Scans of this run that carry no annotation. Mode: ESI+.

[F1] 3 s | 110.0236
55.934 | 24
57.936 | 8
67.934 | 6
72.936 | 18
77.999 | 9
81.937 | 6
84.003 | 5
86.007 | 6
87.004 | 100
88.003 | 4
90.948 | 38
96.009 | 64
97.009 | 16
99.948 | 72
103.016 | 4
105.015 | 5
107.016 | 5
110.020 | 13

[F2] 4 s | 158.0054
55.935 | 28
56.942 | 22
72.987 | 25
78.996 | 52
90.948 | 26
97.008 | 93
106.991 | 100
109.967 | 14
111.023 | 15
113.964 | 14
115.977 | 14
116.975 | 23
117.949 | 23
118.934 | 14
120.024 | 30
125.003 | 98
143.977 | 13
149.984 | 14

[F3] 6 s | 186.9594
55.934 | 97
56.943 | 83
72.937 | 37
74.951 | 38
90.948 | 100
97.970 | 68
100.942 | 40
113.964 | 38
116.971 | 50
117.936 | 39
118.943 | 80
118.967 | 53
119.977 | 31
128.961 | 33
131.974 | 52
136.952 | 55
163.940 | 32
181.950 | 33

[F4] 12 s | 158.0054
60.987 | 10
63.001 | 15
71.927 | 14
78.996 | 29
79.021 | 10
90.949 | 13
97.007 | 100
98.059 | 11
106.991 | 50
108.959 | 18
115.978 | 14
116.962 | 14
116.980 | 14
125.001 | 71
130.062 | 11
131.975 | 11
149.974 | 10
151.049 | 10

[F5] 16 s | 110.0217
55.934 | 33
57.935 | 8
70.941 | 8
72.938 | 35
77.999 | 8
81.938 | 12
86.005 | 14
87.003 | 100
88.954 | 9
90.947 | 23
95.011 | 8
96.010 | 71
97.009 | 21
99.948 | 90
100.010 | 8
100.943 | 13
106.015 | 12
110.020 | 25

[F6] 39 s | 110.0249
53.940 | 9
55.934 | 21
57.934 | 7
70.942 | 6
72.936 | 15
77.998 | 12
79.056 | 5
87.003 | 100
89.005 | 4
90.948 | 40
96.009 | 70
97.009 | 28
98.006 | 8
99.011 | 11
99.949 | 40
100.948 | 4
105.015 | 9
106.014 | 7

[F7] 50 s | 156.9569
55.935 | 13
71.059 | 12
72.937 | 22
78.997 | 38
79.022 | 12
83.060 | 12
88.952 | 13
90.947 | 22
97.007 | 100
98.977 | 17
106.990 | 28
114.020 | 17
116.975 | 14
124.966 | 15
125.003 | 22
130.063 | 12
148.023 | 13
155.128 | 17

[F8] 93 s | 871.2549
261.123 | 11
331.055 | 5
333.048 | 8
349.025 | 7
351.020 | 100
352.021 | 24
353.019 | 17
354.018 | 7
392.047 | 10
394.042 | 5
457.149 | 5
610.135 | 7
611.136 | 38
611.188 | 6
612.137 | 32
613.132 | 25
614.132 | 7
615.150 | 7

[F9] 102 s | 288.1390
79.021 | 8
81.017 | 6
107.049 | 12
111.046 | 7
121.028 | 8
130.064 | 100
154.077 | 6
182.085 | 7
195.135 | 9
196.140 | 8
209.127 | 18
211.144 | 8
229.098 | 6
231.110 | 8
249.118 | 8
251.128 | 6
268.187 | 23
272.080 | 6

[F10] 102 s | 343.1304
105.033 | 30
105.044 | 11
114.967 | 11
121.068 | 11
132.057 | 17
137.055 | 11
163.074 | 23
164.081 | 21
170.136 | 13
171.968 | 14
185.125 | 23
205.015 | 17
264.139 | 11
277.027 | 16
309.150 | 17
315.120 | 15
319.108 | 14
343.128 | 100

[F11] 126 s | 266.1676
55.055 | 96
93.075 | 65
107.050 | 58
109.065 | 99
116.976 | 58
119.081 | 88
128.068 | 68
143.088 | 81
154.130 | 72
157.103 | 93
172.991 | 86
175.078 | 78
175.152 | 65
176.150 | 58
220.096 | 81
221.140 | 58
227.140 | 100
251.168 | 62

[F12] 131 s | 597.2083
135.118 | 45
175.146 | 58
193.159 | 48
194.163 | 19
211.167 | 38
215.119 | 22
265.091 | 30
283.061 | 21
283.102 | 40
285.053 | 17
301.064 | 43
301.112 | 17
314.036 | 19
319.074 | 77
321.068 | 43
337.086 | 100
338.088 | 22
339.087 | 47

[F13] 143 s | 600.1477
258.989 | 11
290.023 | 13
318.016 | 17
319.023 | 13
319.118 | 12
327.999 | 21
346.012 | 15
364.025 | 22
371.989 | 10
373.006 | 17
388.007 | 10
390.002 | 100
391.004 | 40
392.009 | 9
415.095 | 9
431.028 | 9
433.102 | 27
434.108 | 10

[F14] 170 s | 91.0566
45.000 | 7
50.015 | 7
51.022 | 16
55.933 | 8
61.008 | 4
63.018 | 3
65.039 | 81
66.042 | 7
70.013 | 6
72.935 | 6
78.043 | 7
88.024 | 8
91.054 | 100

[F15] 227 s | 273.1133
95.087 | 66
115.052 | 75
119.085 | 73
124.063 | 61
141.063 | 66
145.104 | 70
153.062 | 81
175.150 | 62
177.126 | 64
179.064 | 59
181.061 | 86
182.097 | 100
182.953 | 69
188.993 | 62
211.145 | 69
250.017 | 64
271.115 | 67
271.172 | 89

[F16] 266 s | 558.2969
93.070 | 1
131.084 | 2
136.061 | 50
137.063 | 3
214.108 | 7
215.110 | 1
259.107 | 5
289.142 | 2
290.144 | 2
295.145 | 2
382.261 | 4
390.229 | 3
408.239 | 5
409.242 | 2
426.250 | 33
427.253 | 11
428.251 | 2
558.291 | 100

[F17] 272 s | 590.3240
136.061 | 7
186.076 | 1
202.072 | 2
234.098 | 1
254.190 | 1
282.186 | 1
314.210 | 2
332.224 | 1
390.229 | 6
391.231 | 2
408.238 | 2
422.254 | 3
440.265 | 14
441.268 | 4
458.276 | 33
459.278 | 9
460.282 | 2
590.319 | 100

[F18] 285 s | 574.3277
136.061 | 10
263.130 | 4
265.143 | 4
347.178 | 3
349.172 | 5
390.229 | 12
391.232 | 3
398.231 | 9
399.235 | 5
408.239 | 4
422.254 | 7
428.240 | 7
440.265 | 13
441.263 | 4
458.275 | 56
459.276 | 22
539.277 | 3
574.323 | 100

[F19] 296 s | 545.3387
178.050 | 8
232.098 | 9
247.135 | 9
265.146 | 6
276.087 | 5
287.124 | 11
380.242 | 7
398.233 | 17
399.237 | 7
442.259 | 6
468.274 | 9
469.279 | 5
494.256 | 6
527.273 | 19
528.277 | 8
530.272 | 9
543.317 | 45
545.332 | 100

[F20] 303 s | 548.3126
191.078 | 8
192.089 | 11
231.110 | 7
247.133 | 5
287.124 | 16
380.244 | 14
381.249 | 5
398.257 | 19
416.265 | 9
417.261 | 6
428.244 | 8
429.244 | 13
457.238 | 6
530.271 | 9
531.272 | 6
546.294 | 15
546.334 | 10
548.307 | 100

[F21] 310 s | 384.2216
121.074 | 5
132.044 | 5
135.056 | 4
135.117 | 3
149.070 | 12
150.077 | 3
163.050 | 12
176.034 | 8
177.066 | 78
178.049 | 11
178.073 | 100
179.080 | 12
189.066 | 11
203.081 | 7
216.069 | 3
217.097 | 7
369.254 | 4
384.226 | 9

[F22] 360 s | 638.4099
269.188 | 3
329.172 | 5
331.188 | 44
332.191 | 8
386.233 | 100
387.235 | 27
388.239 | 5

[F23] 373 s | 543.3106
192.032 | 5
220.059 | 5
305.202 | 4
386.231 | 11
387.239 | 8
388.217 | 5
392.243 | 9
393.251 | 4
394.264 | 5
398.233 | 100
399.234 | 34
400.241 | 5
426.228 | 41
427.231 | 10
440.277 | 6
525.298 | 4
541.292 | 9
543.305 | 56

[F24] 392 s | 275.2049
79.054 | 35
91.054 | 100
95.085 | 32
105.070 | 79
107.085 | 37
115.054 | 27
117.070 | 63
119.083 | 58
121.101 | 33
131.085 | 78
133.101 | 60
137.085 | 54
145.101 | 52
159.117 | 46
215.178 | 45
229.196 | 89
257.188 | 51
275.205 | 68

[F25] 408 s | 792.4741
137.133 | 4
178.049 | 65
179.053 | 8
180.064 | 2
192.066 | 3
232.097 | 4
234.112 | 19
235.116 | 3
246.113 | 5
302.176 | 4
370.237 | 100
371.241 | 23
372.245 | 4
388.248 | 26
389.252 | 7
406.198 | 2
410.229 | 10
600.839 | 2

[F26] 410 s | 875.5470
178.050 | 4
260.091 | 11
278.103 | 12
370.237 | 5
371.241 | 2
388.247 | 2
452.279 | 40
453.282 | 13
454.286 | 2
470.290 | 100
471.293 | 34
472.296 | 5
486.285 | 10
487.288 | 4
488.300 | 69
489.303 | 23
490.306 | 3

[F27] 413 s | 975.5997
260.092 | 4
278.101 | 10
279.107 | 2
370.238 | 3
452.280 | 23
453.282 | 7
470.290 | 100
471.293 | 33
472.295 | 7
488.301 | 80
489.304 | 24
490.305 | 5
975.593 | 10

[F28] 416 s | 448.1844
177.065 | 42
178.049 | 18
178.073 | 19
189.065 | 9
203.081 | 9
216.065 | 29
217.071 | 5
232.096 | 7
244.097 | 7
286.144 | 5
296.022 | 19
298.039 | 6
324.053 | 5
366.100 | 6
368.222 | 11
369.253 | 100
370.256 | 22
380.115 | 5

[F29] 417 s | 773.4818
178.049 | 33
192.065 | 5
216.065 | 19
218.081 | 11
232.097 | 13
234.112 | 8
244.097 | 19
245.099 | 5
258.112 | 4
286.144 | 5
300.161 | 6
368.222 | 100
369.225 | 34
370.236 | 31
371.239 | 8
386.233 | 40
387.234 | 16
388.245 | 11

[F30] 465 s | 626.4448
97.100 | 2
285.148 | 4
301.177 | 2
312.253 | 4
313.177 | 3
315.193 | 43
316.195 | 8
319.225 | 13
334.235 | 100
335.239 | 21
336.238 | 3
345.205 | 2
375.263 | 7

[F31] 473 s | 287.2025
105.071 | 53
121.104 | 83
129.053 | 44
129.068 | 45
142.076 | 51
143.082 | 58
145.102 | 51
153.069 | 70
163.074 | 71
172.052 | 44
186.098 | 100
198.102 | 50
199.073 | 50
199.109 | 79
201.093 | 56
232.103 | 98
266.064 | 51
271.130 | 57

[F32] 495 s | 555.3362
67.054 | 35
91.054 | 42
107.084 | 57
109.101 | 41
119.086 | 43
121.101 | 69
125.095 | 43
143.070 | 42
145.064 | 35
145.102 | 65
157.100 | 41
171.115 | 77
189.162 | 37
481.294 | 77
501.305 | 45
519.312 | 100
537.315 | 69
555.338 | 61

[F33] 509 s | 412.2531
93.069 | 8
95.051 | 6
95.085 | 8
105.070 | 9
119.086 | 7
130.051 | 7
145.097 | 8
163.041 | 6
191.025 | 6
194.079 | 8
204.066 | 15
207.084 | 6
230.083 | 10
241.129 | 6
258.115 | 12
262.109 | 6
394.241 | 8
412.247 | 100

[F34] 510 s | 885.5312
318.303 | 13
371.220 | 10
468.262 | 8
540.335 | 7
562.315 | 16
563.321 | 7
594.338 | 83
595.340 | 19
821.506 | 54
822.508 | 23
823.515 | 17
865.482 | 14
866.496 | 8
867.515 | 100
868.519 | 51
869.521 | 21
883.507 | 17
885.525 | 82

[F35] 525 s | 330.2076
93.069 | 83
95.084 | 97
96.045 | 53
97.056 | 56
117.069 | 91
129.065 | 77
135.115 | 70
139.041 | 97
145.102 | 59
146.104 | 74
153.050 | 79
247.139 | 73
271.126 | 79
271.173 | 53
271.228 | 79
277.099 | 67
289.146 | 53
289.217 | 100

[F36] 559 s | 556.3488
95.085 | 15
109.101 | 14
130.064 | 24
159.117 | 12
163.036 | 18
165.054 | 14
189.164 | 19
246.112 | 13
289.211 | 23
290.221 | 13
330.145 | 12
373.237 | 13
396.249 | 13
438.303 | 15
439.299 | 15
466.295 | 15
554.346 | 12
556.341 | 100

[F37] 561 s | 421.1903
161.023 | 14
175.039 | 4
203.034 | 19
204.038 | 2
231.028 | 100
232.032 | 14
233.032 | 3
249.040 | 11
403.174 | 15
404.182 | 3
421.184 | 12

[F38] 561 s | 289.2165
56.963 | 58
93.074 | 65
107.046 | 62
107.083 | 100
109.098 | 62
114.089 | 67
115.054 | 76
121.099 | 73
123.117 | 67
134.972 | 64
159.117 | 62
166.057 | 58
197.054 | 85
208.035 | 82
214.003 | 71
233.157 | 64
236.880 | 60
274.157 | 98

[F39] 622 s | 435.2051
93.069 | 2
96.089 | 2
115.054 | 4
129.071 | 3
141.070 | 3
156.086 | 2
161.022 | 9
175.040 | 3
203.033 | 6
231.029 | 100
232.032 | 11
249.039 | 18
250.046 | 3
376.168 | 2
383.146 | 7
384.149 | 2
417.191 | 3
435.203 | 3

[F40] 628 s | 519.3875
93.070 | 36
95.088 | 45
107.084 | 31
121.101 | 33
123.117 | 42
135.115 | 31
175.077 | 46
184.072 | 66
187.073 | 73
201.092 | 53
293.195 | 37
386.289 | 31
476.324 | 31
483.361 | 68
501.371 | 52
502.376 | 38
505.330 | 31
519.382 | 100

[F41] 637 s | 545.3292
87.047 | 3
97.101 | 4
109.066 | 4
125.095 | 4
157.102 | 3
188.097 | 3
189.162 | 4
252.135 | 4
292.228 | 26
293.227 | 8
294.185 | 4
371.224 | 3
501.333 | 100
502.336 | 37
503.338 | 5
504.331 | 3
511.329 | 3
545.323 | 33

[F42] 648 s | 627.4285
95.085 | 2
149.134 | 1
161.133 | 1
167.056 | 1
178.050 | 1
207.178 | 1
243.106 | 1
299.061 | 1
347.185 | 2
366.173 | 2
371.099 | 2
384.181 | 2
609.398 | 2
625.314 | 1
625.362 | 1
625.398 | 2
625.451 | 2
627.423 | 100

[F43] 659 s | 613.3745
97.101 | 7
107.083 | 6
119.086 | 5
143.086 | 8
178.056 | 5
205.158 | 8
273.141 | 8
299.200 | 8
303.081 | 5
337.273 | 5
438.259 | 5
451.311 | 6
581.328 | 6
594.408 | 7
595.358 | 12
611.382 | 7
611.429 | 7
613.371 | 100

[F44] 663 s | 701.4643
67.056 | 4
125.097 | 7
137.102 | 4
175.136 | 6
195.100 | 5
211.096 | 4
227.128 | 6
264.267 | 5
282.276 | 6
421.216 | 5
513.353 | 5
529.353 | 4
672.465 | 4
682.631 | 8
683.639 | 4
699.439 | 6
699.567 | 5
701.457 | 100

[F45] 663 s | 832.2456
73.047 | 11
91.057 | 12
149.043 | 16
167.055 | 15
225.042 | 16
239.094 | 46
240.095 | 14
281.054 | 11
285.008 | 15
299.061 | 40
300.062 | 11
355.069 | 54
356.072 | 14
357.065 | 17
359.029 | 25
829.522 | 10
829.559 | 10
832.238 | 100

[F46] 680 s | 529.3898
81.068 | 5
91.051 | 4
97.099 | 7
107.084 | 6
107.968 | 4
109.102 | 4
119.083 | 4
136.081 | 4
157.100 | 5
169.098 | 4
233.150 | 6
245.135 | 5
308.217 | 6
467.303 | 4
511.395 | 7
512.401 | 4
527.389 | 6
529.384 | 100

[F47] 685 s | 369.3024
60.080 | 4
85.100 | 2
107.083 | 2
111.042 | 2
163.040 | 4
175.075 | 2
180.112 | 2
188.077 | 2
190.056 | 2
216.067 | 2
229.086 | 2
254.057 | 2
285.014 | 4
324.321 | 3
329.167 | 5
353.207 | 3
367.340 | 3
369.298 | 100

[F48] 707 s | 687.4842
109.103 | 9
195.098 | 10
223.064 | 4
225.045 | 4
273.186 | 4
292.229 | 4
297.079 | 4
298.079 | 4
299.062 | 5
355.070 | 10
371.102 | 5
405.219 | 7
493.388 | 7
515.367 | 7
516.366 | 4
684.653 | 8
685.440 | 13
687.479 | 100

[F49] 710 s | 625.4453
109.100 | 3
197.970 | 3
247.834 | 3
273.181 | 5
284.165 | 2
297.082 | 3
346.202 | 2
369.228 | 3
371.104 | 3
377.269 | 3
411.321 | 3
555.404 | 4
596.852 | 2
611.463 | 2
623.394 | 4
623.435 | 4
623.463 | 4
625.443 | 100

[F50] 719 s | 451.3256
117.073 | 13
131.087 | 13
135.116 | 14
156.099 | 12
180.092 | 15
227.142 | 14
256.998 | 13
265.177 | 13
331.135 | 11
396.148 | 12
397.304 | 15
411.343 | 12
413.267 | 21
422.306 | 13
435.368 | 32
449.303 | 100
449.358 | 30
449.400 | 12

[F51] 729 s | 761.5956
211.095 | 8
223.065 | 1
239.237 | 1
251.125 | 1
331.187 | 1
371.100 | 2
375.193 | 2
505.351 | 8
506.355 | 3
545.376 | 1
551.501 | 4
573.491 | 1
731.504 | 8
732.513 | 3
758.612 | 2
759.535 | 2
759.603 | 2
761.591 | 100

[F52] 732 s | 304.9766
62.981 | 15
80.949 | 7
84.987 | 7
85.996 | 16
91.054 | 41
108.088 | 9
122.101 | 8
129.987 | 100
130.989 | 10
151.967 | 7
173.019 | 8
182.116 | 9
203.070 | 7
212.235 | 30
219.057 | 7
230.089 | 9
303.137 | 7
303.197 | 13

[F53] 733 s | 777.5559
73.047 | 2
129.986 | 9
130.988 | 2
137.094 | 4
241.142 | 5
497.311 | 7
505.386 | 3
535.395 | 3
559.396 | 11
560.396 | 3
707.510 | 11
708.513 | 10
709.511 | 5
775.489 | 3
775.554 | 3
775.604 | 2
776.043 | 2
777.550 | 100

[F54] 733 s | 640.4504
117.094 | 3
129.986 | 7
223.106 | 3
251.123 | 2
283.263 | 10
301.221 | 3
311.292 | 10
359.962 | 3
383.239 | 3
388.776 | 3
393.311 | 5
467.382 | 3
533.388 | 5
637.537 | 3
638.438 | 4
638.533 | 3
638.603 | 4
640.444 | 100

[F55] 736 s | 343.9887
62.980 | 5
71.083 | 6
119.083 | 6
129.987 | 100
147.996 | 5
151.968 | 19
169.976 | 6
182.163 | 4
236.992 | 5
242.270 | 6
275.160 | 5
283.264 | 4
290.281 | 5
297.300 | 9
301.141 | 9
342.322 | 5
342.357 | 6
342.402 | 19

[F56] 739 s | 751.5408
129.987 | 17
211.093 | 5
304.977 | 4
435.235 | 6
436.233 | 3
531.404 | 4
533.382 | 7
563.426 | 6
647.565 | 3
719.505 | 30
720.509 | 26
721.513 | 6
748.523 | 6
748.581 | 6
749.512 | 8
749.568 | 7
750.024 | 4
751.533 | 100

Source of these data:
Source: Stachybotrys
Mass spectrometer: Xevo G2 Q-Tof
Title: Stachybotrys at
Tags: spirolactans
Repository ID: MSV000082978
